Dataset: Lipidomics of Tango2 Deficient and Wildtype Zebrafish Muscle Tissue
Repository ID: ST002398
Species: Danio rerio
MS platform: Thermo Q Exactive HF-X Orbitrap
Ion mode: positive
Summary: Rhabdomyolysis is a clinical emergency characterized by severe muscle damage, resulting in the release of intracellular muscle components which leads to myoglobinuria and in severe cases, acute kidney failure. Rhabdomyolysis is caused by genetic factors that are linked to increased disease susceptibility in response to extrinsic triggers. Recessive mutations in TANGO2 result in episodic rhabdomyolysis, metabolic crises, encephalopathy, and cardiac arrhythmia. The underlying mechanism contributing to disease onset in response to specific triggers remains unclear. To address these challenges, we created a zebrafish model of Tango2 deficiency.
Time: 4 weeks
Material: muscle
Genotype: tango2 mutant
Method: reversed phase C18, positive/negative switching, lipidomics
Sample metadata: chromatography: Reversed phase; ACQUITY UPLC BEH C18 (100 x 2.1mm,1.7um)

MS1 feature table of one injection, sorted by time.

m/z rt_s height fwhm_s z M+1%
645.5846 955 1.7e6 10 1 52
898.8973 955 1.6e6 7 1 54
1077.0422 955 9.1e5 17 - -
939.7803 955 8.4e5 10 - -
589.5568 955 7.4e5 6 - -
1136.1704 955 6.6e5 16 1 82
563.9180 955 5.1e5 27 - -
707.6316 955 4.8e5 11 - -
1399.3137 956 2.0e6 11 1 129
673.6144 956 1.2e6 10 - -
1108.1733 956 8.0e5 17 - -
1433.4199 956 6.5e5 10 - -
925.8122 956 5.0e5 10 - -
970.8823 957 3.7e6 9 1 69
1026.0954 957 3.2e6 9 1 72
1043.1227 957 1.3e6 7 1 82
918.9212 957 1.0e6 6 - -
1086.0000 957 4.7e5 14 - -
591.5720 959 1.5e6 14 1 45
1020.8978 959 1.3e6 9 1 63
942.9228 959 8.6e5 7 1 62
1172.1400 960 1.4e6 6 1 93
994.8821 962 1.8e6 7 1 66
985.8975 963 5.2e6 17 1 42
801.7703 963 7.6e5 18 - -
989.8477 963 7.2e5 14 1 97
300.2901 963 5.8e5 108 - -
773.7366 963 5.8e5 21 - -
1133.4788 963 5.7e5 91 - -
371.3279 963 5.4e5 20 - -
526.8760 963 5.1e5 108 - -
341.1093 963 4.9e5 125 - -
399.3264 963 4.8e5 103 - -
937.8205 965 3.1e6 13 1 66
963.8353 965 2.3e6 10 1 63
1075.0384 965 2.3e6 23 1 72
1957.5788 965 1.8e6 7 1 149
546.8812 965 1.4e6 409 - -
1049.0233 965 1.1e6 17 1 71
1065.0320 965 1.0e6 7 1 75
1159.2058 965 8.3e5 13 1 78
775.7544 965 7.9e5 14 - -
947.8631 965 7.7e5 8 - -
449.7912 965 7.2e5 125 - -
787.7503 965 6.3e5 80 - -
739.7040 965 5.5e5 108 - -
670.6315 965 4.8e5 92 - -
661.6139 966 6.0e6 15 - -
911.8056 966 5.9e6 8 1 63
659.5984 966 4.4e6 13 1 42
927.7789 966 2.4e6 8 1 65
509.8489 966 2.4e6 244 - -
962.8724 966 1.6e6 10 - -
1010.9087 966 1.6e6 18 1 71
970.9521 966 1.3e6 6 1 75
979.8105 966 1.2e6 10 1 71
1138.1842 966 1.1e6 8 - -
896.8368 966 8.7e5 6 - -
1014.9069 966 8.6e5 11 - -
404.7937 966 5.6e5 108 - -
415.0373 966 5.4e5 10 - -
445.7974 966 5.2e5 102 - -
885.7901 967 6.1e6 7 1 70
1180.1053 967 3.5e6 10 1 74
901.7640 967 2.1e6 7 1 71
936.8567 967 1.8e6 6 - -
953.7957 967 1.4e6 11 1 69
869.8167 967 1.3e6 7 - -
912.9137 967 1.2e6 6 - -
988.8903 967 1.2e6 13 1 63
561.9179 967 9.9e5 158 - -
1174.0951 967 7.6e5 6 - -
245.0901 967 6.6e5 106 - -
1431.3929 967 6.6e5 77 1 85
1357.3666 967 5.8e5 14 - -
1621.9634 967 5.2e5 8 - -
1653.4457 967 5.2e5 27 - -
519.8710 967 4.7e5 92 - -
1212.0522 969 4.8e6 11 1 85
1247.1487 969 4.5e6 11 1 77
636.6017 969 2.7e6 11 - -
651.5929 969 2.3e6 10 1 41
623.5620 969 2.0e6 11 1 50
505.8545 969 1.7e6 231 - -
1233.1697 969 1.3e6 10 1 78
688.6328 969 1.1e6 18 - -
1387.5735 969 8.7e5 31 - -
1219.1485 969 8.1e5 8 - -
1060.9318 969 8.0e5 6 - -
863.7936 969 6.5e5 14 - -
507.8547 969 6.4e5 127 - -
550.6296 969 6.1e5 110 - -
833.2431 969 5.6e5 51 - -
794.7247 969 5.6e5 40 - -
987.9073 969 5.2e5 11 - -
566.9135 970 1.1e6 133 - -
1042.9331 970 1.0e6 96 - -
283.2636 970 6.5e5 121 - -
1089.0551 970 5.8e5 17 - -
956.9382 970 5.8e5 6 - -
